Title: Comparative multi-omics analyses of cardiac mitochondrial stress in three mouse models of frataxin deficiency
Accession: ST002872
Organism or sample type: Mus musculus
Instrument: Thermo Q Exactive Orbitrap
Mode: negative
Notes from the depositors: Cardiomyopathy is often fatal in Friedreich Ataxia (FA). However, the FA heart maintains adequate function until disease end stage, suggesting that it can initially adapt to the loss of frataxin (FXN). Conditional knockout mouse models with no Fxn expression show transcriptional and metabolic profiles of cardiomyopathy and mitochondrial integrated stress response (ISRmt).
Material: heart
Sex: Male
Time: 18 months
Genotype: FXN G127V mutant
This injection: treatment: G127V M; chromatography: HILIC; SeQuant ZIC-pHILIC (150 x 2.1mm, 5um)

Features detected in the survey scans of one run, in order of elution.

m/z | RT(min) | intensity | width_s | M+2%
371.538 | 14.51 | 9.9e4 | 16 | -
264.942 | 14.51 | 6.5e4 | 13 | -
118.942 | 14.51 | 5.6e4 | 20 | -
336.868 | 14.51 | 5.5e4 | 19 | -
168.981 | 14.51 | 4.9e4 | 24 | -
119.025 | 14.51 | 1.7e4 | 26 | -
292.905 | 14.51 | 1.3e4 | 19 | -
173.118 | 14.51 | 1.3e4 | 65 | -
168.041 | 14.51 | 1.3e4 | 27 | -
218.905 | 14.53 | 5.9e4 | 15 | -
535.084 | 14.53 | 5.0e4 | 31 | -
182.509 | 14.53 | 3.2e4 | 15 | -
314.886 | 14.53 | 2.8e4 | 16 | -
254.894 | 14.53 | 2.5e4 | 12 | -
178.950 | 14.53 | 2.3e4 | 20 | -
260.873 | 14.53 | 2.2e4 | 17 | -
358.840 | 14.53 | 1.6e4 | 9 | -
216.087 | 14.53 | 1.4e4 | 7 | -
156.939 | 14.53 | 1.3e4 | 7 | -
308.048 | 14.53 | 1.3e4 | 13 | -
198.927 | 14.53 | 1.2e4 | 7 | -
277.144 | 14.53 | 1.2e4 | 8 | -
336.858 | 14.55 | 8.1e4 | 13 | -
314.876 | 14.55 | 5.3e4 | 12 | -
176.917 | 14.55 | 5.0e4 | 12 | -
238.891 | 14.55 | 4.9e4 | 16 | -
98.964 | 14.55 | 4.3e4 | 16 | -
259.839 | 14.55 | 4.0e4 | 12 | -
97.959 | 14.55 | 2.9e4 | 17 | -
575.913 | 14.55 | 1.8e4 | 9 | -
292.895 | 14.55 | 1.4e4 | 11 | -
167.504 | 14.57 | 7.8e4 | 16 | -
320.977 | 14.57 | 1.9e4 | 12 | -
330.842 | 14.57 | 1.8e4 | 8 | -
477.946 | 14.57 | 1.6e4 | 11 | -
200.056 | 14.57 | 1.3e4 | 11 | -
352.833 | 14.57 | 1.2e4 | 7 | -
354.061 | 14.57 | 1.1e4 | 13 | -
195.927 | 14.60 | 9.1e4 | 13 | -
178.963 | 14.60 | 7.6e4 | 20 | -
200.945 | 14.60 | 7.4e4 | 23 | -
131.082 | 14.60 | 6.4e4 | 22 | -
455.964 | 14.60 | 5.4e4 | 13 | -
553.931 | 14.60 | 3.1e4 | 12 | -
254.949 | 14.60 | 2.8e4 | 20 | -
535.585 | 14.60 | 2.4e4 | 16 | -
232.883 | 14.60 | 2.3e4 | 13 | -
119.024 | 14.60 | 1.5e4 | 19 | -
330.851 | 14.60 | 1.4e4 | 11 | -
357.998 | 14.62 | 6.8e4 | 20 | -
197.885 | 14.62 | 1.7e4 | 11 | -
154.919 | 14.62 | 1.7e4 | 20 | -
260.954 | 14.62 | 1.6e4 | 16 | -
218.914 | 14.62 | 1.5e4 | 13 | -
137.044 | 14.62 | 1.2e4 | 28 | -
166.994 | 14.62 | 1.1e4 | 45 | -
200.961 | 14.64 | 2.7e4 | 76 | -
160.025 | 14.64 | 2.3e4 | 22 | -
276.931 | 14.64 | 1.7e4 | 17 | -
192.103 | 14.64 | 1.2e4 | 13 | -
113.027 | 14.64 | 1.1e4 | 20 | -
218.944 | 14.66 | 2.7e4 | 16 | -
272.914 | 14.66 | 2.2e4 | 16 | -
140.966 | 14.66 | 1.6e4 | 10 | -
129.970 | 14.66 | 1.1e4 | 34 | -
232.010 | 14.69 | 7.1e4 | 20 | -
270.925 | 14.69 | 5.7e4 | 9 | -
181.938 | 14.69 | 2.1e4 | 23 | -
103.004 | 14.71 | 4.4e4 | 28 | -
254.982 | 14.71 | 3.7e4 | 20 | -
314.896 | 14.71 | 2.9e4 | 30 | -
230.997 | 14.71 | 2.8e4 | 12 | -
114.030 | 14.71 | 1.8e4 | 92 | -
282.948 | 14.71 | 1.7e4 | 22 | -
119.024 | 14.71 | 1.6e4 | 65 | -
126.905 | 14.71 | 1.1e4 | 37 | -
274.872 | 14.73 | 1.4e4 | 7 | -
272.883 | 14.76 | 3.1e4 | 14 | -
108.997 | 14.76 | 1.4e4 | 76 | -
159.114 | 14.78 | 4.1e4 | 23 | -
189.040 | 14.80 | 1.4e4 | 34 | -
117.023 | 14.80 | 1.1e4 | 46 | -
235.953 | 14.82 | 1.6e4 | 7 | -
308.057 | 14.82 | 1.1e4 | 11 | -
135.031 | 14.85 | 6.4e4 | 39 | -
118.005 | 14.85 | 1.5e4 | 14 | -
120.045 | 14.85 | 1.2e4 | 50 | -
187.010 | 14.85 | 1.2e4 | 60 | -
109.008 | 14.85 | 1.2e4 | 65 | -
314.906 | 14.87 | 2.3e4 | 80 | -
336.887 | 14.87 | 2.3e4 | 65 | -
149.989 | 14.87 | 2.0e4 | 153 | -
158.950 | 14.87 | 1.8e4 | 90 | -
426.022 | 14.87 | 1.4e4 | 10 | -
238.911 | 14.87 | 1.1e4 | 12 | -
216.928 | 14.89 | 9.3e4 | 81 | -
298.931 | 14.89 | 4.1e4 | 56 | -
176.936 | 14.89 | 3.9e4 | 69 | -
181.947 | 14.89 | 1.8e4 | 137 | -
342.966 | 14.89 | 1.6e4 | 14 | -
